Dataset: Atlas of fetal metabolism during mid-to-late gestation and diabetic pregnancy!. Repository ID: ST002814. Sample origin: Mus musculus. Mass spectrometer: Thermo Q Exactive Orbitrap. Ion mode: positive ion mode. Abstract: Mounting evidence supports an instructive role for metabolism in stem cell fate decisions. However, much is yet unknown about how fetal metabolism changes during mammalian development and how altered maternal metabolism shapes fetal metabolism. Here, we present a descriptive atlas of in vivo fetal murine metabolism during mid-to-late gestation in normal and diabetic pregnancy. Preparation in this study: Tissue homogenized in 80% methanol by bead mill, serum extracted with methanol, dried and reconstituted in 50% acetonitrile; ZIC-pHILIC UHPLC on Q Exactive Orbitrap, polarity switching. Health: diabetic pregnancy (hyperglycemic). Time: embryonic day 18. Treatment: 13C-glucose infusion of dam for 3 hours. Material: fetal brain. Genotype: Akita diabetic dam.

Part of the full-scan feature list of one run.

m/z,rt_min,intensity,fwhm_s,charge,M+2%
696.8183,16.53,1.4e4,14,-,-
612.8364,16.53,1.4e4,14,-,-
831.8111,16.53,1.3e4,14,-,-
915.7952,16.53,1.2e4,14,-,-
990.7572,16.53,1.2e4,14,-,-
928.7564,16.53,1.0e4,14,-,-
257.1490,16.53,9.4e3,27,-,-
517.8639,16.53,9.2e3,17,-,-
528.8542,16.53,9.1e3,14,-,-
720.7744,16.53,9.0e3,14,-,-
844.7728,16.53,7.5e3,14,-,-
622.3565,16.53,6.6e3,14,-,-
234.1804,16.53,5.9e3,35,-,-
167.1065,16.53,5.4e3,212,-,-
299.3048,16.53,5.1e3,73,-,-
358.9175,16.58,1.2e5,31,-,-
694.8461,16.58,6.2e4,24,-,-
252.9277,16.58,5.8e4,27,-,-
128.9140,16.58,3.0e4,17,-,-
208.9382,16.58,2.6e4,31,-,-
530.8300,16.58,2.0e4,17,-,-
766.8062,16.58,1.6e4,14,-,-
168.8875,16.58,1.4e4,21,-,-
861.7786,16.58,1.2e4,17,-,-
216.0661,16.58,1.2e4,101,-,-
118.0057,16.58,6.3e3,17,-,-
106.9718,16.64,2.1e5,24,-,-
274.9354,16.64,1.8e5,27,-,-
212.9354,16.64,7.0e4,24,-,-
142.0054,16.64,3.0e4,65,-,-
105.0426,16.64,2.7e4,34,-,-
640.8326,16.64,2.3e4,17,-,-
682.8234,16.64,2.2e4,14,-,-
671.8325,16.64,2.0e4,14,-,-
724.8141,16.64,2.0e4,21,-,-
808.7972,16.64,1.9e4,17,-,-
713.8240,16.64,1.9e4,14,-,-
147.9979,16.64,1.9e4,24,-,-
629.8419,16.64,1.8e4,14,-,-
735.8051,16.64,1.8e4,14,-,-
850.7877,16.64,1.8e4,14,-,-
892.7798,16.64,1.7e4,14,-,-
651.8226,16.64,1.7e4,14,-,-
693.8141,16.64,1.7e4,14,-,-
777.7966,16.64,1.6e4,17,-,-
934.7705,16.64,1.4e4,17,-,-
755.8148,16.64,1.3e4,14,-,-
819.7876,16.64,1.3e4,14,-,-
797.8055,16.64,1.2e4,14,-,-
704.8041,16.64,8.5e3,14,-,-
165.0119,16.64,6.1e3,13,-,-
648.8198,16.70,4.3e4,14,-,-
564.8376,16.70,3.9e4,14,-,-
732.8016,16.70,3.8e4,14,-,-
502.8373,16.70,3.2e4,14,-,-
816.7838,16.70,3.2e4,17,-,-
396.8474,16.70,3.1e4,14,-,-
900.7667,16.70,2.3e4,13,-,-
440.8377,16.70,2.2e4,14,-,-
462.8191,16.70,2.1e4,14,-,-
710.8194,16.70,2.1e4,17,-,-
586.8192,16.70,1.9e4,14,-,-
128.9685,16.70,1.7e4,17,-,-
128.9482,16.70,1.7e4,21,-,-
692.7830,16.70,1.7e4,13,-,-
714.7665,16.70,1.2e4,14,-,-
228.0062,16.70,1.1e4,27,-,-
824.7691,16.70,8.5e3,17,-,-
312.8911,16.75,1.4e5,17,-,-
290.8834,16.75,1.1e5,17,-,-
334.8730,16.75,1.0e5,17,-,-
396.8734,16.75,7.5e4,17,-,-
542.8558,16.75,6.8e4,17,-,-
356.8548,16.75,5.0e4,17,-,-
374.8914,16.75,4.2e4,13,-,-
418.8556,16.75,3.4e4,17,-,-
268.9015,16.75,3.2e4,17,-,-
480.8556,16.75,3.0e4,17,-,-
144.8803,16.75,2.8e4,20,-,-
626.8379,16.75,2.6e4,14,-,-
458.8736,16.75,2.2e4,17,-,-
252.8893,16.75,1.9e4,13,-,-
84.9117,16.75,1.8e4,27,-,-
144.9205,16.75,1.6e4,14,-,-
224.9118,16.75,1.5e4,13,-,-
86.9090,16.75,7.7e3,17,-,-
143.9845,16.75,7.3e3,21,-,-
350.8470,16.81,7.6e4,14,-,-
306.8574,16.81,7.3e4,14,-,-
228.9093,16.81,7.1e4,17,-,-
290.9093,16.81,6.8e4,17,-,-
558.8296,16.81,5.7e4,14,-,-
412.8472,16.81,5.2e4,14,-,-
186.9177,16.81,4.7e4,17,-,-
222.9168,16.81,9.9e3,14,-,-
266.8649,16.86,2.3e5,17,-,-
328.8651,16.86,1.1e5,17,-,-
202.8916,16.86,9.3e4,20,-,-
306.8832,16.86,8.5e4,20,-,-
244.8831,16.86,8.0e4,20,-,-
